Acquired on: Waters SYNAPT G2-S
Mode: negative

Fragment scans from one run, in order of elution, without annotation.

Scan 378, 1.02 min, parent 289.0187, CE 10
>40%: m/z 115.0063 / 133.0188 / 178.8832 / 231.0055 / 271.8305 / 272.8815
10-40%: m/z 148.9492 / 192.8622

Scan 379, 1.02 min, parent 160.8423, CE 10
>40%: m/z 68.3940 / 160.8426

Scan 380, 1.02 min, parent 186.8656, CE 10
>40%: m/z 141.8687
10-40%: m/z 85.0290 / 161.0291

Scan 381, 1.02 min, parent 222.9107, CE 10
>40%: m/z 112.9860 / 135.9196 / 143.8669 / 180.8994 / 186.8735

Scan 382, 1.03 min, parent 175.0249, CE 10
>40%: m/z 134.9595 / 157.4914

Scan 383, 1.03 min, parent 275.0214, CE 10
>40%: m/z 71.0151 / 159.0105 / 213.8732
10-40%: m/z 78.9571 / 239.9742

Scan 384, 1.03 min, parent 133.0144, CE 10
>40%: m/z 115.0028 / 133.0146

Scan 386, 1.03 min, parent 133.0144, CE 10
>40%: m/z 71.0130 / 89.0176 / 115.0048 / 116.0069

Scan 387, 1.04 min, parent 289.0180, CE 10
>40%: m/z 133.0143 / 225.8548
10-40%: m/z 102.9442 / 217.8787

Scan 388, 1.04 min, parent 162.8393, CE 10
>40%: m/z 127.1946 / 162.8355

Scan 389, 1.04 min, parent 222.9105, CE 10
>40%: m/z 72.9942 / 108.9188 / 125.9011 / 184.8677 / 186.8675

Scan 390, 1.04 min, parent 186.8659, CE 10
>40%: m/z 143.8640

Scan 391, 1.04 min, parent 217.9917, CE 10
>40%: m/z 133.0141
10-40%: m/z 175.9688

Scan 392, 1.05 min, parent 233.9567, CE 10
>40%: m/z 163.9733

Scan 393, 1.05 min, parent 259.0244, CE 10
>40%: m/z 197.8996 / 242.8984

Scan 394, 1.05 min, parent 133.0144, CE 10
>40%: m/z 72.9925

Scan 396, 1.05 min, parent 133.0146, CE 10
>40%: m/z 76.5506 / 115.0025 / 124.7174 / 133.0120

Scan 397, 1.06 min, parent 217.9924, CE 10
>40%: m/z 133.0147 / 203.8323

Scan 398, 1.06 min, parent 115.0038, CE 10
>40%: m/z 87.8482

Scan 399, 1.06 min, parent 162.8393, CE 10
>40%: m/z 145.8913 / 162.8382

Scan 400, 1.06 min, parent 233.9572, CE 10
>40%: m/z 119.9615 / 192.7776
10-40%: m/z 215.7948

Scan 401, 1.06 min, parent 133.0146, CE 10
>40%: m/z 115.0017 / 115.0071 / 133.0150

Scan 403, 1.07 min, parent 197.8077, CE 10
>40%: m/z 160.8441 / 162.8460 / 164.8360 / 197.8098
10-40%: m/z 156.8293 / 162.8360 / 170.0312

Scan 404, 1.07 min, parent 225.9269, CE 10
>40%: m/z 225.9238
<10%: m/z 136.9269

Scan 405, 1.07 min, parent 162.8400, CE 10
>40%: m/z 162.8390

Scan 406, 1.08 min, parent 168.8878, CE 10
>40%: m/z 97.9450

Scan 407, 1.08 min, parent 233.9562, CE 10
>40%: m/z 133.0120 / 189.8784 / 215.9137

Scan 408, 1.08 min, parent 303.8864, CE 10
>40%: m/z 87.9247 / 103.9194 / 144.9466 / 195.9093 / 207.8570 / 212.8982

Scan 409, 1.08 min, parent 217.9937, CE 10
>40%: m/z 72.8873 / 96.9609 / 125.6462

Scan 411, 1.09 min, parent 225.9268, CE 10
>40%: m/z 111.9049 / 117.1583 / 121.0437 / 145.1733 / 150.9089 / 164.9772
10-40%: m/z 211.8165

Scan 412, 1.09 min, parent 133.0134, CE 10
>40%: m/z 133.0120

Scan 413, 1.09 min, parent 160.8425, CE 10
>40%: m/z 122.0686 / 160.8431
10-40%: m/z 143.8905

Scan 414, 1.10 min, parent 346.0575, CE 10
>40%: m/z 52.0530 / 165.8786 / 228.8531 / 234.8758 / 312.8150

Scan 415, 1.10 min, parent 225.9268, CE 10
>40%: m/z 118.9146 / 210.8105

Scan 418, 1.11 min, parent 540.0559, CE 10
>40%: m/z 540.0513
10-40%: m/z 94.9720 / 367.7422 / 403.3671 / 426.0254 / 475.7993 / 506.7439
<10%: m/z 326.8846 / 475.8232

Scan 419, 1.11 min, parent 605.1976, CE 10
>40%: m/z 572.5197 / 602.9127 / 605.1984
10-40%: m/z 78.9299 / 255.0558 / 260.7576 / 446.3673 / 529.1828 / 542.8433 / 569.8597

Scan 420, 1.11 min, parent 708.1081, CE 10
>40%: m/z 708.1099
10-40%: m/z 664.1198
<10%: m/z 346.0581 / 370.7068 / 397.0216 / 398.0251 / 538.8220 / 645.7875 / 662.9329 / 664.9377

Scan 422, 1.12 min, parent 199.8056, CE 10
>40%: m/z 100.9336 / 171.8604
10-40%: m/z 164.8406

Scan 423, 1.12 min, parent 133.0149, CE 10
>40%: m/z 115.0039

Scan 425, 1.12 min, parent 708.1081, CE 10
>40%: m/z 665.1194
10-40%: m/z 328.0440 / 397.0175 / 408.0168 / 460.0187 / 510.8691 / 586.0773 / 621.7321 / 664.1300 / 665.1330

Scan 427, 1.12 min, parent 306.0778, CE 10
>40%: m/z 128.0357 / 272.0891
10-40%: m/z 121.9485 / 143.0435 / 189.8589 / 193.0923 / 254.0850 / 264.8549 / 290.9051 / 306.0735

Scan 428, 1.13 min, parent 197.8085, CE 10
>40%: m/z 127.2834 / 162.8383

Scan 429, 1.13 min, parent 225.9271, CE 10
>40%: m/z 60.9935 / 225.9259
10-40%: m/z 180.8284

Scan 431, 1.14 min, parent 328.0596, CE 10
>40%: m/z 167.0485 / 328.0573
10-40%: m/z 127.9655 / 128.0383 / 150.0205 / 182.9530 / 193.0604 / 207.0353 / 238.0866 / 294.0727

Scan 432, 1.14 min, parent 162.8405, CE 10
>40%: m/z 150.0145 / 162.8401

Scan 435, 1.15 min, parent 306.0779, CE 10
>40%: m/z 143.0461 / 210.0899 / 272.0859 / 306.0750
10-40%: m/z 153.0682 / 160.0090 / 179.0483 / 232.0499 / 254.0803 / 293.2043

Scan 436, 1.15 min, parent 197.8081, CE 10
>40%: m/z 162.8400 / 164.8366
10-40%: m/z 116.9027 / 160.8416 / 160.8450 / 197.8065
<10%: m/z 88.9916 / 139.9839

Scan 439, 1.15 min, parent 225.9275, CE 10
>40%: m/z 225.9283
10-40%: m/z 103.9223

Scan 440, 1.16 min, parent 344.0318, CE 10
>40%: m/z 158.0720 / 235.8590 / 256.8858 / 344.0288
10-40%: m/z 116.9265 / 147.9705 / 183.0205 / 256.0156 / 280.7925 / 326.8018

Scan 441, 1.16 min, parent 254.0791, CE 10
>40%: m/z 149.9099 / 219.8410 / 219.8469

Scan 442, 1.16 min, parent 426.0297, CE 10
>40%: m/z 128.0298 / 306.0779 / 328.0538 / 328.0646
10-40%: m/z 135.0569 / 190.0305 / 228.1009 / 239.8772 / 358.2711 / 426.0349

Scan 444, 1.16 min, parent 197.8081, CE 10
>40%: m/z 162.8382
10-40%: m/z 153.0673 / 160.8400

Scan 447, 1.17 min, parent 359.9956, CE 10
>40%: m/z 230.9522 / 230.9605
10-40%: m/z 187.9088 / 189.9310 / 197.9340 / 215.9377 / 238.0221 / 275.8746 / 285.0170 / 360.0003

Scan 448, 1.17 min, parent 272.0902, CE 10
>40%: m/z 164.8963 / 170.0340 / 254.0824
10-40%: m/z 228.8993

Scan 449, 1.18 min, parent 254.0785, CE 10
>40%: m/z 55.0522 / 127.9210 / 163.8900
10-40%: m/z 55.0818 / 127.0493 / 165.9023

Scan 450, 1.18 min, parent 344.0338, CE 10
>40%: m/z 88.9310 / 212.0859 / 266.0566
10-40%: m/z 254.8557

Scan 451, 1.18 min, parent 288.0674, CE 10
>40%: m/z 128.7706 / 160.9154 / 189.9400 / 209.8219

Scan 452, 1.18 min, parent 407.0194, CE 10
>40%: m/z 171.9091 / 298.0484 / 344.0358 / 361.9829 / 407.0193
10-40%: m/z 190.8631

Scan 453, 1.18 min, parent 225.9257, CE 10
>40%: m/z 166.8675 / 183.9311

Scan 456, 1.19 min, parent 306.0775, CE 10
>40%: m/z 146.0498 / 148.1460 / 161.0153 / 179.0488 / 210.0936 / 220.8601 / 254.0775 / 270.8447 / 301.2440 / 306.0780

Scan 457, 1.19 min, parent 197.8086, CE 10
>40%: m/z 107.9067 / 162.8401 / 164.9750 / 165.0565 / 197.8102
10-40%: m/z 164.8368 / 166.8349

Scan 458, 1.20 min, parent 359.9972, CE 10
>40%: m/z 188.9622 / 190.9543 / 220.8823 / 228.9437 / 230.9545 / 359.9958
10-40%: m/z 136.9222 / 231.9576 / 250.9725 / 270.8423

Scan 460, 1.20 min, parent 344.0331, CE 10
>40%: m/z 197.0309 / 201.0060 / 212.0255 / 216.0390 / 216.8623 / 232.8733 / 256.2453 / 257.8868 / 261.8717 / 284.8067

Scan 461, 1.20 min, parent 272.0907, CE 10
>40%: m/z 142.2210 / 189.9326
10-40%: m/z 253.8704

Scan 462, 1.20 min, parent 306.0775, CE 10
>40%: m/z 128.0356 / 237.8685
10-40%: m/z 146.0435 / 160.8915 / 174.8759 / 210.0838 / 272.0890 / 297.1074 / 306.0741 / 306.0816

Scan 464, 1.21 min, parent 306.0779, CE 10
>40%: m/z 119.8656 / 125.0373 / 143.0526 / 172.9426 / 198.0909 / 209.9930 / 220.8511 / 272.0550 / 272.1013 / 306.0749

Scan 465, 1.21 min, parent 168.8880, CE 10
>40%: m/z 123.2422

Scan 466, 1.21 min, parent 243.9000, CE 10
>40%: m/z 52.2831 / 61.9891 / 201.9058

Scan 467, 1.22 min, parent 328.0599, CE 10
>40%: m/z 213.8858 / 215.8287 / 218.1958 / 264.0434

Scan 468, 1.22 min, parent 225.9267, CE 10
>40%: m/z 92.4232 / 92.9230 / 131.8950 / 184.8632

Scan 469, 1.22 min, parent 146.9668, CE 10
>40%: m/z 85.0311

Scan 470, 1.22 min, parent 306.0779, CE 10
>40%: m/z 144.9413 / 144.9476 / 211.5577 / 219.8591

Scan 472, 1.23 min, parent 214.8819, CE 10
>40%: m/z 122.8973
10-40%: m/z 107.8770 / 116.9258 / 122.8936 / 124.8283 / 126.8536 / 141.0418 / 147.1765 / 173.7974

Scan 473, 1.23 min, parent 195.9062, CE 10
>40%: m/z 160.8419 / 160.8484
10-40%: m/z 103.9225 / 152.8972 / 162.8363 / 179.8816

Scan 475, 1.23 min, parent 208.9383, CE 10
>40%: m/z 78.9586 / 102.9434 / 208.9363

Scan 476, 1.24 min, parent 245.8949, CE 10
>40%: m/z 157.8610 / 200.8726 / 226.8558
10-40%: m/z 72.9811

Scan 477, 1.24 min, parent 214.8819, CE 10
>40%: m/z 122.8940
10-40%: m/z 58.9739 / 124.8907 / 130.8489

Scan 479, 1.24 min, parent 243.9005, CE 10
>40%: m/z 98.0955 / 133.9901 / 136.9417 / 141.1866 / 148.1777 / 162.8380 / 197.9032 / 199.8987
10-40%: m/z 116.9352 / 199.9036

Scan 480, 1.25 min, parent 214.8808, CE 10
>40%: m/z 122.8932 / 122.8974 / 122.9058 / 125.1599 / 149.9166 / 168.8872 / 169.8889
10-40%: m/z 122.1584

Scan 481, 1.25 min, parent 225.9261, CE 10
>40%: m/z 205.4295

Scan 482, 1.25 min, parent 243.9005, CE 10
>40%: m/z 153.9089 / 181.9250 / 197.9046 / 197.9118

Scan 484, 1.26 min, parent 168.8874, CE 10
>40%: m/z 69.3503 / 83.5755 / 123.2142
10-40%: m/z 76.1466 / 87.3254 / 122.8906

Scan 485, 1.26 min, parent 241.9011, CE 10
>40%: m/z 103.9202 / 143.9765 / 197.9057
10-40%: m/z 104.9211 / 151.9022 / 197.9125 / 199.9041 / 208.8750 / 227.8580

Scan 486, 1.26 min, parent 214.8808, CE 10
>40%: m/z 133.0177 / 140.0119 / 168.8849 / 197.0603
10-40%: m/z 122.8942

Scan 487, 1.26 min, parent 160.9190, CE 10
>40%: m/z 160.8916

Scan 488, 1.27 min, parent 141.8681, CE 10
>40%: m/z 103.3795 / 138.9280

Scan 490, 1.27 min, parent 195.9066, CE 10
>40%: m/z 89.0937 / 162.8429
10-40%: m/z 88.9341 / 153.9076 / 156.9922

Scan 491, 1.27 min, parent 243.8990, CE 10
>40%: m/z 142.8892 / 197.9036 / 210.8746
10-40%: m/z 79.3392

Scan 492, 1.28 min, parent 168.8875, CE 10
>40%: m/z 126.9241

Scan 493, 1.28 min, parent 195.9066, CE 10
>40%: m/z 155.8952 / 160.8433

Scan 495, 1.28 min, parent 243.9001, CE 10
>40%: m/z 116.9270 / 142.9767 / 153.9174 / 175.0252 / 180.9092
10-40%: m/z 149.8263

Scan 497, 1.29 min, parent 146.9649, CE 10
>40%: m/z 75.3057

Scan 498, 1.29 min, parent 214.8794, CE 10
>40%: m/z 103.9185 / 122.8930 / 155.8628 / 168.8894 / 178.9329
10-40%: m/z 198.8328

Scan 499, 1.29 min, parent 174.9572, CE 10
>40%: m/z 130.9697 / 156.9440

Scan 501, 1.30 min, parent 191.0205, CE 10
>40%: m/z 58.9731 / 169.8374
10-40%: m/z 150.9186 / 188.0641

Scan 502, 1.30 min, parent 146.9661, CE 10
>40%: m/z 71.1975 / 132.9037
10-40%: m/z 108.9241

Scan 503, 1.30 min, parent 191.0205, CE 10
>40%: m/z 111.0106

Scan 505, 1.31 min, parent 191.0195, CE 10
>40%: m/z 102.9487 / 168.4769
10-40%: m/z 50.2349 / 73.4844

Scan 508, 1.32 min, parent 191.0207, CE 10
>40%: m/z 85.0305 / 99.1364
10-40%: m/z 72.0615 / 76.0234 / 111.0102 / 113.0091

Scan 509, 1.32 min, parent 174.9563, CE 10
>40%: m/z 87.4036 / 134.1423

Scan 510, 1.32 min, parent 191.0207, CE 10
>40%: m/z 111.0070
10-40%: m/z 143.8670

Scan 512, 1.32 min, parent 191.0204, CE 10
>40%: m/z 111.0120
10-40%: m/z 55.0611 / 72.4740 / 145.3376 / 159.7158

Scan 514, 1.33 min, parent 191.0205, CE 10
>40%: m/z 59.0620 / 85.0271 / 148.9004 / 173.0086 / 191.0186

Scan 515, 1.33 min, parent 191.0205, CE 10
>40%: m/z 111.0079 / 146.9421 / 147.9544 / 176.8668

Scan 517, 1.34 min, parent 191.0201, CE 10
>40%: m/z 85.0183 / 145.8607 / 145.9455 / 157.1096

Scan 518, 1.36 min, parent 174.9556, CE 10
>40%: m/z 88.9805

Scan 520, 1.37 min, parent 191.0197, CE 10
>40%: m/z 61.0580 / 85.0328 / 118.8997 / 146.9430
10-40%: m/z 138.0830 / 160.0649 / 162.8976

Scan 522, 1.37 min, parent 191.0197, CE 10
>40%: m/z 154.9977
10-40%: m/z 79.9587 / 87.0068 / 149.5929

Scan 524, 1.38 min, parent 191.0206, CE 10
>40%: m/z 148.9559 / 160.0179
10-40%: m/z 147.9371 / 148.0928 / 148.1233

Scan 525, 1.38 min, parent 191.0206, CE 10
>40%: m/z 85.9706 / 112.0100

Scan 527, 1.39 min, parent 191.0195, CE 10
>40%: m/z 110.9504 / 111.0062 / 126.8838
10-40%: m/z 133.9158

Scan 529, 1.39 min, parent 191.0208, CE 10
>40%: m/z 108.1444 / 174.9074 / 175.9130
10-40%: m/z 97.1048

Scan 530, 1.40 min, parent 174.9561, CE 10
>40%: m/z 129.9664 / 166.5022 / 174.9593

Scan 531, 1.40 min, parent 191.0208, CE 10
>40%: m/z 88.0103 / 152.7819 / 191.0225
10-40%: m/z 164.9530

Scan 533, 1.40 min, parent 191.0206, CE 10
>40%: m/z 54.0896 / 173.2618
10-40%: m/z 54.1951 / 73.1824 / 87.0080 / 91.6113 / 95.6288
<10%: m/z 71.3396 / 105.4637 / 163.1638

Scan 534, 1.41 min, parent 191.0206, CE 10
>40%: m/z 111.0102 / 145.2467
10-40%: m/z 147.9358

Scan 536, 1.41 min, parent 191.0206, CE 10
>40%: m/z 85.0278 / 100.0716 / 102.9478 / 166.8367

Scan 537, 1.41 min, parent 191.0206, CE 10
>40%: m/z 111.0084 / 146.9410 / 174.9244
